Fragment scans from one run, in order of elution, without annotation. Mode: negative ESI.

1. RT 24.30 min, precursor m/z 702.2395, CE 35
m/z 470.2900 = 100 / 290.1989 = 52 / 614.3661 = 50 / 572.2498 = 35 / 684.3133 = 30 / 655.9742 = 18 / 512.3539 = 18 / 554.4607 = 11 / 604.6091 = 10 / 332.2114 = 9 / 601.4772 = 8 / 410.4974 = 3 / 571.0591 = 3 / 212.1051 = 2

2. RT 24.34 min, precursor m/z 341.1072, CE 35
m/z 249.1166 = 100 / 160.9517 = 83 / 322.9996 = 68 / 310.9140 = 56 / 295.1189 = 49 / 256.9516 = 21 / 142.9614 = 19 / 297.0481 = 17 / 324.0181 = 13 / 313.0003 = 12 / 183.9193 = 12 / 209.2063 = 10 / 313.9107 = 5 / 247.1501 = 5 / 179.0659 = 4

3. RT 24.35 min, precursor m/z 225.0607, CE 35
m/z 179.0323 = 100 / 206.9942 = 13 / 209.0157 = 2

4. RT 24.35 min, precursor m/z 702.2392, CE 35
m/z 470.2203 = 100 / 572.4130 = 63 / 290.2213 = 48 / 684.1740 = 20 / 469.0189 = 14 / 614.3880 = 11 / 665.9201 = 10 / 452.1726 = 8 / 581.9100 = 8 / 624.4911 = 7 / 504.3998 = 7 / 642.4787 = 5 / 506.9551 = 5 / 653.9863 = 5 / 565.1960 = 4 / 410.2608 = 4 / 566.4506 = 3 / 359.2504 = 3 / 640.7143 = 3

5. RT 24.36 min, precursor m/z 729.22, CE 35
m/z 617.2855 = 100 / 710.7656 = 89 / 553.8746 = 60 / 644.0507 = 57 / 656.7754 = 36 / 596.5784 = 31 / 601.9643 = 31 / 632.9001 = 21 / 682.7664 = 19

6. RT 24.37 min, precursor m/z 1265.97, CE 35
m/z 1105.9430 = 100 / 1188.0756 = 61 / 906.2981 = 12 / 1111.6761 = 10

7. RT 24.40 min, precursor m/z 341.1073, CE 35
m/z 323.1268 = 100 / 295.0857 = 39 / 161.0335 = 30 / 278.9060 = 28 / 297.1078 = 27 / 179.0463 = 26 / 249.1494 = 16 / 307.1123 = 14 / 211.1984 = 14 / 197.2186 = 12 / 282.9326 = 10 / 215.0966 = 9 / 302.9871 = 7

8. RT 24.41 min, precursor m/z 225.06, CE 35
m/z 179.0401 = 100 / 207.0259 = 12 / 119.0906 = 2

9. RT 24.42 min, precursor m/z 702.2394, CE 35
m/z 470.3088 = 100 / 572.3253 = 43 / 684.4138 = 28 / 290.0433 = 23 / 554.3177 = 17 / 512.0289 = 8 / 631.1027 = 8 / 614.0630 = 8 / 655.8830 = 7 / 683.0817 = 6 / 263.9127 = 6 / 614.7468 = 4 / 452.1201 = 4 / 657.5987 = 3 / 584.1814 = 3 / 249.0265 = 3 / 596.2975 = 2 / 327.1027 = 2 / 672.3278 = 2

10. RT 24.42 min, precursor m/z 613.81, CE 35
m/z 567.9874 = 100 / 574.8212 = 49 / 570.1027 = 39 / 535.0273 = 38 / 583.4698 = 36 / 349.1793 = 22 / 530.1209 = 22 / 520.8213 = 20 / 344.2274 = 19 / 566.8862 = 13 / 468.1911 = 12 / 483.2983 = 12 / 433.0575 = 10

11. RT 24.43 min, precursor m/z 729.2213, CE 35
m/z 662.9586 = 100 / 691.1618 = 90 / 512.4806 = 55 / 719.6115 = 34 / 625.7302 = 28 / 710.5822 = 26

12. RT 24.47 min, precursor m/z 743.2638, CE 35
m/z 511.3267 = 100 / 613.4088 = 73 / 493.3611 = 41 / 595.3876 = 31 / 410.1728 = 26 / 290.2716 = 19 / 475.5750 = 11 / 725.3771 = 9 / 553.3528 = 9 / 655.3375 = 8 / 701.2051 = 8 / 392.2819 = 7 / 331.8761 = 6 / 724.7283 = 5 / 450.9482 = 4 / 553.9967 = 4 / 698.4182 = 2 / 683.3729 = 2

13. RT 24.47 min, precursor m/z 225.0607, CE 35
m/z 179.0568 = 100 / 207.0011 = 11

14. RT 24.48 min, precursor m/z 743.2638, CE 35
m/z 511.5101 = 100 / 614.4340 = 91 / 512.2502 = 55 / 411.0649 = 49 / 596.3487 = 43 / 726.1534 = 36 / 494.2741 = 34 / 725.1286 = 29 / 613.2731 = 27 / 656.7823 = 23 / 653.5462 = 17 / 291.2498 = 16 / 554.4468 = 15 / 714.4225 = 13 / 700.9249 = 12 / 360.3351 = 12 / 308.3849 = 12 / 290.3068 = 11 / 583.8740 = 11 / 410.2277 = 8 / 676.2924 = 5 / 580.8726 = 5 / 493.1877 = 4 / 674.3160 = 4 / 475.4647 = 4 / 684.7844 = 3

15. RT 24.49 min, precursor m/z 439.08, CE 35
m/z 355.3140 = 100 / 393.2489 = 88 / 333.0314 = 79 / 350.9959 = 75 / 367.8387 = 65 / 379.1224 = 65 / 365.0142 = 39 / 237.0381 = 35 / 394.7987 = 34 / 259.1347 = 18 / 353.0114 = 16 / 277.1006 = 13 / 326.1627 = 11

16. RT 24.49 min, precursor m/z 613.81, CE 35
m/z 595.9268 = 100 / 512.9955 = 73 / 197.2365 = 63 / 393.2399 = 56 / 569.9556 = 56 / 506.0270 = 27 / 536.7322 = 17

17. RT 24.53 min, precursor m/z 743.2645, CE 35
m/z 511.2766 = 100 / 613.3476 = 49 / 493.2799 = 26 / 725.3037 = 21 / 410.2159 = 19 / 655.3114 = 15 / 553.3099 = 14 / 290.1194 = 13 / 392.2188 = 8 / 595.3042 = 7 / 673.2908 = 3 / 665.1724 = 3 / 563.5103 = 2

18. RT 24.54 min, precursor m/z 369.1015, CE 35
m/z 323.1017 = 100

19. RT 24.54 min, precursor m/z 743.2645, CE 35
m/z 512.2828 = 100 / 511.1700 = 75 / 614.2521 = 53 / 596.3395 = 44 / 291.1403 = 35 / 493.4131 = 35 / 410.3516 = 28 / 726.5405 = 23 / 554.4802 = 22 / 523.4826 = 15 / 656.2903 = 15 / 666.4182 = 14 / 553.2895 = 14 / 476.0977 = 13 / 595.1932 = 10 / 655.6334 = 9 / 351.2555 = 8 / 282.0327 = 6 / 308.0773 = 6 / 697.7018 = 6 / 401.6694 = 5 / 582.1981 = 5 / 675.8062 = 4 / 684.5764 = 4 / 474.8868 = 2

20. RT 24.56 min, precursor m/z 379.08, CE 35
m/z 333.1250 = 100 / 178.9967 = 35 / 160.9668 = 33 / 361.0233 = 15 / 336.0381 = 14 / 335.1334 = 11 / 282.9100 = 10 / 190.8279 = 10 / 343.1293 = 8 / 364.0276 = 7 / 293.1765 = 7 / 262.8396 = 6 / 113.1282 = 6 / 197.9849 = 4 / 220.0486 = 4 / 234.9739 = 2

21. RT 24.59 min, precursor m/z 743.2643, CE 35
m/z 511.2595 = 100 / 613.3275 = 36 / 410.1446 = 34 / 493.1609 = 17 / 655.0750 = 16 / 595.1514 = 16 / 290.2516 = 14 / 553.3638 = 14 / 725.1606 = 11 / 665.3437 = 10 / 610.3531 = 4 / 475.5825 = 2

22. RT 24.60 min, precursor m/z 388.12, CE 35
m/z 342.0332 = 100 / 160.9955 = 26 / 161.9856 = 20 / 370.1365 = 13 / 341.0686 = 8 / 344.1081 = 7 / 259.1777 = 6 / 179.0105 = 6 / 358.3908 = 4 / 282.0080 = 4 / 127.9510 = 3 / 281.1212 = 3 / 352.9650 = 2 / 371.1227 = 2

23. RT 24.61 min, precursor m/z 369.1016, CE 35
m/z 323.1909 = 100 / 324.9578 = 2

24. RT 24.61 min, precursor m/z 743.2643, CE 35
m/z 614.3127 = 100 / 512.2778 = 46 / 726.3331 = 44 / 511.0768 = 23 / 554.3749 = 18 / 411.2779 = 14 / 643.8054 = 12 / 410.1964 = 12 / 697.7538 = 10 / 596.2542 = 9 / 708.0621 = 8 / 658.7863 = 6 / 494.3447 = 6 / 291.1031 = 6 / 643.1041 = 5 / 656.6307 = 4 / 653.5237 = 4 / 532.0643 = 4 / 724.2356 = 4 / 308.2281 = 4 / 666.2560 = 4 / 393.4046 = 3 / 493.4883 = 2 / 207.9966 = 2

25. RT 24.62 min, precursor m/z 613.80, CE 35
m/z 595.8858 = 100 / 570.0947 = 89 / 596.7663 = 53 / 525.7955 = 38 / 551.3445 = 35 / 498.9975 = 35 / 514.1437 = 33 / 577.9366 = 32 / 421.1789 = 31 / 565.6205 = 18

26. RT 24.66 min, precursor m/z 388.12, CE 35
m/z 341.9791 = 100 / 162.0139 = 73 / 161.0259 = 40 / 341.2519 = 16 / 370.3023 = 13 / 345.0402 = 8 / 263.9857 = 8 / 258.9980 = 6 / 334.0906 = 6 / 269.8773 = 6 / 241.1758 = 5 / 143.9983 = 5 / 351.9224 = 4 / 342.8029 = 4 / 271.1654 = 4 / 290.1442 = 3 / 200.2147 = 3 / 180.0959 = 3 / 373.8245 = 3

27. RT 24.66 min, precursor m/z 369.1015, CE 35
m/z 323.2291 = 100 / 325.2680 = 3

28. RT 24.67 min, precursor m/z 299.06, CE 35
m/z 167.0502 = 100 / 253.0873 = 13 / 281.1328 = 3

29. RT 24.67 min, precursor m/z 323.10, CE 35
m/z 160.8982 = 100 / 277.0795 = 88 / 112.8534 = 64 / 304.9544 = 61 / 233.0857 = 51 / 143.0067 = 39 / 225.0950 = 32 / 221.0849 = 26 / 293.1639 = 24 / 235.1118 = 16 / 275.1990 = 15 / 207.2122 = 13 / 117.1499 = 12 / 210.2313 = 11 / 251.0392 = 11 / 288.0382 = 11 / 264.8601 = 10 / 114.9662 = 9 / 262.9784 = 8 / 203.0161 = 6 / 187.1682 = 6 / 279.1163 = 4

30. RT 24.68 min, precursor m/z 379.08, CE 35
m/z 161.0486 = 100 / 340.9257 = 25 / 179.0286 = 24 / 332.7511 = 24 / 283.1505 = 19 / 311.0663 = 18 / 305.1382 = 13 / 368.9418 = 12 / 334.9228 = 12 / 360.8009 = 11 / 145.9878 = 10 / 162.1504 = 8 / 143.1478 = 8 / 219.1557 = 5 / 316.0350 = 5 / 280.8849 = 5 / 318.0968 = 5 / 335.9209 = 4 / 124.8739 = 3

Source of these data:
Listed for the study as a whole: food metagenome, blank sample
Instrument: LTQ-FT (Thermo Fisher Scientific)
Run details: organism: food metagenome; food: Liquid milk
Study: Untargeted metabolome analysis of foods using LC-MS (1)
